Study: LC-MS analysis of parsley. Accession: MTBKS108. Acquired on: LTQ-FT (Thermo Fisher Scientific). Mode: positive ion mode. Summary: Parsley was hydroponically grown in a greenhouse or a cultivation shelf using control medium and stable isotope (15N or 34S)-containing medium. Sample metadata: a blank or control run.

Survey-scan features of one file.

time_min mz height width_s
86.09 345.2819 1.2e4 22
86.12 280.2635 1.7e4 22
86.27 345.2817 1.1e4 11
86.31 249.2061 1.4e4 42
86.49 327.2713 2.9e4 22
86.79 280.2635 1.3e4 40
86.90 327.2713 2.9e4 36
86.90 345.2819 1.2e4 53
86.98 568.4576 1.2e4 16
87.27 249.2061 1.3e4 36
87.49 581.6181 1.0e4 13
87.72 249.2061 1.1e4 16
87.75 327.2714 3.0e4 24
87.87 840.5683 1.3e4 20
87.98 249.2061 1.2e4 13
88.16 327.2714 2.8e4 27
88.20 796.5419 1.6e4 22
88.53 752.5161 2.8e4 22
88.83 296.2584 2.9e4 27
88.94 708.4895 3.5e4 22
89.05 345.2820 1.2e4 162
89.31 664.4635 4.7e4 22
89.31 249.2060 1.2e4 9
89.61 327.2714 3.2e4 78
89.65 620.4371 6.3e4 22
89.98 581.6084 1.1e4 18
90.01 296.2584 3.8e4 38
90.05 576.4108 5.6e4 22
90.38 437.3738 3.7e4 24
90.38 249.2061 1.3e4 11
90.38 459.3558 1.1e4 22
90.42 532.3846 4.5e4 22
90.42 327.2714 3.1e4 75
90.42 581.6081 1.0e4 44
90.71 249.2061 1.2e4 9
90.83 488.3584 3.6e4 22
90.86 345.2820 1.2e4 82
91.08 444.3320 1.4e4 24
91.16 296.2585 2.1e4 22
91.43 327.2714 3.2e4 32
91.43 334.2508 1.3e4 25
91.43 249.2061 1.2e4 81
91.91 327.2714 3.2e4 33
91.95 368.4253 1.7e4 27
92.02 581.6336 1.0e4 11
92.55 249.2061 1.2e4 45
92.66 345.2821 1.3e4 335
92.66 581.6051 1.0e4 31
92.77 327.2714 3.5e4 58
92.88 898.6114 1.1e4 38
92.88 581.6139 1.0e4 14
93.14 854.5842 1.2e4 36
93.18 249.2061 1.2e4 20
93.25 327.2714 3.2e4 20
93.59 810.5579 1.2e4 36
93.74 249.2061 1.2e4 34
93.74 581.6315 1.0e4 22
94.07 581.6221 1.0e4 13
94.44 581.6019 1.1e4 11
94.70 279.1592 1.2e4 22
94.81 249.2062 1.1e4 15
95.07 298.2742 1.8e4 27
95.07 634.4532 1.0e4 35
95.37 581.6164 1.0e4 22
95.63 581.5909 1.1e4 11
95.74 581.6010 1.0e4 31
96.04 249.2062 1.3e4 47
96.04 581.6085 1.1e4 29
96.15 327.2715 3.2e4 187
96.85 581.5861 1.1e4 11
96.96 581.6022 1.1e4 22
96.96 249.2061 1.1e4 9
97.81 249.2062 1.1e4 59
97.88 345.2821 1.0e4 75
97.92 581.6086 1.1e4 33
98.06 403.2328 7.6e4 18
98.06 425.2149 2.7e4 22
98.06 420.2596 2.3e4 22
98.17 495.4273 1.2e4 24
98.25 581.6243 1.1e4 14
98.28 249.2062 1.0e4 16
98.36 581.6015 1.1e4 29
98.48 581.5708 1.2e4 14
98.48 526.1861 1.1e4 7
98.52 581.5921 1.3e4 28
98.66 581.5741 1.1e4 18
98.70 249.2062 1.0e4 26
98.74 650.0158 1.2e4 49
98.77 506.2542 1.6e4 20
98.84 581.6088 1.2e4 22
98.88 650.0322 1.1e4 22
98.92 581.6156 1.1e4 15
98.95 526.2239 1.1e4 13
99.10 650.0140 1.1e4 15
99.10 526.2036 1.1e4 11
99.39 581.6171 1.3e4 9
99.39 526.2259 1.2e4 9
99.39 650.0400 1.1e4 9
99.58 480.1577 1.8e4 26
99.58 581.5802 1.2e4 15
99.58 650.0009 1.1e4 15
99.58 526.1946 1.0e4 15
99.65 650.0102 1.0e4 24
100.01 653.5728 1.1e4 72
100.12 613.8976 1.1e4 11
100.12 690.6316 1.1e4 6
100.16 480.4538 1.4e4 19
100.19 581.6119 2.1e4 17
100.19 432.2959 2.0e4 19
100.23 581.6206 2.3e4 23
100.23 249.2061 2.0e4 15
100.23 613.9286 1.5e4 10
100.30 468.3899 1.4e4 13
100.30 442.0099 1.1e4 27
100.37 762.5288 2.9e4 59
100.37 249.2060 1.9e4 11
100.37 327.2716 1.6e4 57
100.37 526.2353 1.0e4 13
100.40 581.5869 2.8e4 25
100.40 526.2070 2.2e4 59
100.40 552.5094 1.6e4 23
100.40 424.3636 1.2e4 13
100.44 650.0173 2.4e4 11
100.44 581.5972 2.4e4 11
100.44 613.9074 1.7e4 30
100.44 480.4507 1.5e4 10
100.44 442.0138 1.1e4 29
100.47 1381.2439 1.7e4 38
100.47 850.0186 1.3e4 19
100.47 426.2337 1.3e4 25
100.51 628.1958 1.5e4 61
100.51 448.2546 1.2e4 130
100.54 622.5162 5.6e4 15
100.54 526.2127 2.4e4 19
100.54 581.6017 2.4e4 19
100.54 736.6974 1.6e4 23
100.54 552.5230 1.5e4 15
100.54 494.2967 1.3e4 78
100.54 1004.5605 1.0e4 38
100.58 526.2224 2.1e4 19
100.58 519.2124 1.9e4 297
100.58 480.4673 1.7e4 19
100.58 644.4979 1.5e4 15
100.58 1105.0258 1.4e4 34
100.61 454.2650 1.5e4 48
100.65 650.0108 2.6e4 35
100.65 581.6110 2.1e4 23
100.65 736.6759 1.7e4 10
100.65 436.2546 1.4e4 75
100.65 392.2282 1.4e4 90
100.65 380.3373 1.3e4 13
100.65 552.5167 1.2e4 59
100.68 650.0340 2.1e4 17
100.68 249.2062 2.0e4 19
100.68 271.1881 1.5e4 38
100.68 345.2822 1.2e4 72
100.72 266.2328 2.6e4 117
100.72 1381.2199 1.7e4 21
100.75 410.2387 1.2e4 75
100.79 466.2650 1.5e4 111
100.79 380.2283 1.1e4 23
100.89 581.5828 3.3e4 13
100.89 526.1948 2.9e4 19
100.89 424.3061 2.6e4 13
100.89 480.4391 2.3e4 19
100.89 726.5078 1.5e4 84
100.89 407.2796 1.4e4 15
100.89 836.5574 1.2e4 61
100.89 409.2606 1.2e4 27
100.89 502.2728 1.0e4 17
100.93 674.4843 1.6e4 150
100.93 613.8793 1.1e4 15
100.96 480.4523 2.3e4 23
100.96 336.3264 2.0e4 29
100.96 552.5245 1.8e4 27
100.96 442.0187 1.7e4 17
100.96 850.0112 1.4e4 29
100.96 1004.5531 1.2e4 29
100.96 492.2808 1.0e4 101
100.96 336.2018 1.0e4 65
100.96 999.2920 1.0e4 42
100.99 581.6091 2.6e4 21
100.99 352.3213 2.1e4 21
100.99 690.6562 1.6e4 29
100.99 327.2716 1.2e4 50
101.03 581.6205 1.7e4 19
101.06 510.2914 1.2e4 101
101.06 408.2230 1.2e4 105
101.10 526.2025 2.7e4 31
101.10 480.4442 2.1e4 10
101.10 690.6354 1.9e4 37
101.10 470.2601 1.1e4 29
101.10 409.2683 1.0e4 21
101.13 228.1959 1.2e4 17
101.17 280.2636 2.3e4 12
101.17 639.5569 1.4e4 84
101.17 376.2332 1.1e4 96
101.20 674.4637 2.0e4 10
101.24 581.5771 2.3e4 23
101.24 649.9966 2.0e4 17
101.24 1104.9732 1.2e4 19
101.27 581.5930 2.5e4 11
101.27 271.1881 1.8e4 31
101.27 450.2701 1.5e4 88
101.27 454.2652 1.1e4 80
101.38 526.2296 2.5e4 15
101.38 508.2759 1.0e4 37
101.38 490.3015 1.0e4 73
101.41 581.5857 2.1e4 13
101.48 336.3262 2.5e5 14
101.48 650.0211 2.9e4 31
101.48 1105.0073 1.6e4 42
101.48 850.0195 1.4e4 12
101.48 1004.5599 1.3e4 12
101.52 526.2092 3.2e4 10
101.52 613.9076 2.2e4 48
101.52 998.7754 2.1e4 17
101.52 736.6868 2.0e4 46
101.52 552.5148 2.0e4 36
101.52 442.0165 1.5e4 10
101.52 409.2746 1.3e4 40
101.52 1084.7396 1.2e4 14
101.52 1227.7856 1.0e4 25
101.52 789.3028 1.0e4 32
101.55 422.2904 5.1e4 14
101.55 1016.7861 3.6e4 19
101.55 427.2459 2.2e4 14
101.55 405.2641 1.4e4 12
101.55 653.5728 1.4e4 138
101.58 481.1346 1.6e4 295
101.58 1348.9241 1.2e4 35
101.62 581.6025 3.0e4 44
101.62 517.7179 2.5e4 297
101.62 526.2150 2.3e4 21
101.62 846.0728 1.5e4 295
101.62 483.7224 1.3e4 297
101.62 480.4919 1.2e4 295
101.62 636.5321 1.0e4 8
101.65 666.6047 4.3e4 150
101.65 518.8380 1.4e4 295
101.65 424.3062 1.3e4 17
101.65 526.4316 1.1e4 15
101.69 841.1272 1.2e4 291
101.72 959.6799 2.3e4 295
101.72 690.6452 1.9e4 27
101.72 613.9018 1.6e4 19
101.72 966.1231 1.2e4 207
101.72 409.2795 1.1e4 23
101.80 843.0984 3.2e4 297
101.83 967.4221 2.3e4 297
101.87 747.5237 6.4e4 61
101.87 750.2057 2.3e4 297
101.87 480.4768 2.0e4 8
101.87 677.0229 1.9e4 297
101.87 663.4344 1.9e4 73
101.87 736.7213 1.8e4 14
101.87 1127.6396 1.7e4 295
101.87 994.7551 1.7e4 67
101.87 673.2220 1.4e4 295
101.87 563.8352 1.4e4 297
101.87 650.0634 1.2e4 8
101.87 615.7934 1.2e4 293
101.90 643.5883 4.2e4 220
101.90 581.6265 2.9e4 10
101.90 614.7411 2.7e4 295
101.90 733.5082 2.7e4 65
101.90 526.2346 2.4e4 17
101.90 751.5270 2.4e4 58
101.90 562.0733 2.0e4 297
101.90 1124.1158 1.9e4 295
101.90 747.0897 1.9e4 297
101.90 613.9381 1.9e4 17
101.90 560.3224 1.8e4 295
101.90 680.4394 1.4e4 73
101.90 482.1018 1.2e4 295
101.90 710.5196 1.1e4 75
101.94 680.4801 9.9e5 77
101.94 663.4545 4.2e5 69
101.94 1342.9316 1.2e5 53
101.94 612.6472 2.4e4 295
101.94 586.4686 1.2e4 12
101.94 683.4908 1.2e4 71
101.94 937.8637 1.1e4 222
101.97 1356.9474 2.8e4 50
101.97 271.1881 2.7e4 40
101.97 562.9529 2.4e4 297
101.97 1125.8749 1.4e4 295
101.97 550.3232 1.3e4 17
102.01 581.6093 3.2e4 25
102.01 526.2196 2.8e4 17
102.01 722.5114 2.3e4 69
102.01 480.4613 2.1e4 29
102.01 667.6080 2.0e4 119
102.01 249.2062 1.8e4 48
102.01 847.0688 1.4e4 295
102.01 1004.5856 1.3e4 12
102.01 683.4916 1.2e4 17
102.01 442.0256 1.2e4 40
102.04 681.4843 4.1e5 75
102.04 750.5233 4.8e4 62
102.04 680.4598 3.6e4 77
102.04 665.4616 3.6e4 79
102.04 435.3950 2.8e4 14
102.04 993.7515 2.7e4 67
102.04 613.9219 2.3e4 12
102.04 736.5441 1.9e4 69
102.04 690.6601 1.9e4 31
102.04 701.4106 1.5e4 71
102.04 1227.8074 1.3e4 50
102.04 920.8705 1.3e4 36
102.07 764.5385 1.0e5 62
102.07 685.4368 5.0e4 71
102.07 709.5160 4.0e4 69
102.07 1357.9509 2.9e4 48
102.07 1381.2668 2.3e4 46
102.07 552.5303 1.9e4 36
102.07 502.3062 1.3e4 75
102.07 381.0618 1.0e4 71
102.14 763.5184 7.1e4 77
102.14 695.5006 6.8e4 65
102.14 721.5079 5.2e4 65
102.14 271.1881 2.2e4 15
102.14 736.6862 2.1e4 25
102.14 748.6445 1.9e4 297
102.14 1347.8863 1.7e4 52
102.14 1354.0007 1.2e4 140
102.18 581.5990 3.3e4 25
102.18 650.0177 2.7e4 17
102.18 526.2103 2.6e4 27
102.18 686.4401 2.5e4 56
102.18 480.4523 2.1e4 17
102.18 613.9095 1.8e4 29
102.18 552.5195 1.7e4 27
102.18 442.0169 1.4e4 19
102.18 789.3035 1.2e4 11
102.18 409.2773 1.2e4 23
102.18 381.0501 1.0e4 11
102.22 682.4880 8.4e4 75
102.22 964.8276 2.7e4 295
102.22 962.2469 2.4e4 297
102.22 644.5919 1.6e4 138
102.22 839.1651 1.4e4 295
102.22 526.1964 1.2e4 11
102.22 432.2595 1.1e4 81
102.22 479.8511 1.1e4 295
102.22 650.0008 1.0e4 11
102.25 694.4970 1.6e5 69
102.25 708.5127 8.8e4 67
102.25 650.0250 2.6e4 23
102.25 483.0728 1.0e4 297
102.29 737.5474 1.1e4 57
102.36 1381.2869 2.2e4 10
102.36 427.2459 1.9e4 14
102.36 422.2905 1.8e4 16
102.36 1122.3623 1.8e4 295
102.36 610.5676 1.6e4 295
102.36 675.7513 1.5e4 297
102.39 581.6207 3.6e4 8
102.39 526.2248 3.3e4 14
102.39 650.0381 3.1e4 19
102.39 480.4671 2.4e4 16
102.39 613.9310 2.3e4 12
102.39 1120.6141 2.2e4 295
102.39 736.7119 2.1e4 22
102.39 552.5363 2.0e4 18
102.39 442.0309 1.7e4 29
102.39 850.0455 1.7e4 16
102.39 1004.5908 1.5e4 10
102.39 409.2894 1.3e4 54
102.39 381.0640 1.2e4 25
102.39 702.2149 1.2e4 42
102.42 650.0486 2.4e4 31
102.42 690.6686 1.9e4 12
102.42 480.4728 1.7e4 33
102.42 1105.0563 1.6e4 22
102.46 271.1880 2.5e4 14
102.49 409.2974 1.1e4 22
102.52 266.2327 2.1e4 14
102.52 613.6924 1.1e4 293
102.56 352.3211 3.7e5 19
102.56 1014.7703 6.2e4 16
102.56 581.6301 3.4e4 14
102.56 526.2397 3.3e4 12
102.56 650.0577 3.1e4 14
102.56 480.4797 2.6e4 20
102.56 613.9414 2.4e4 18
102.56 690.6822 2.0e4 18
102.56 561.1965 1.9e4 297
102.56 552.5504 1.7e4 12
102.56 442.0421 1.7e4 18
102.56 664.6075 1.3e4 19
102.56 381.0713 1.1e4 12
102.56 1348.9223 1.1e4 86
102.56 390.2772 1.1e4 10
102.56 410.3744 1.1e4 21
102.59 374.3032 7.9e4 19
102.59 383.3636 2.8e4 17
102.59 1036.7525 2.4e4 16
102.59 703.6357 1.6e4 15
102.59 725.6184 1.3e4 12
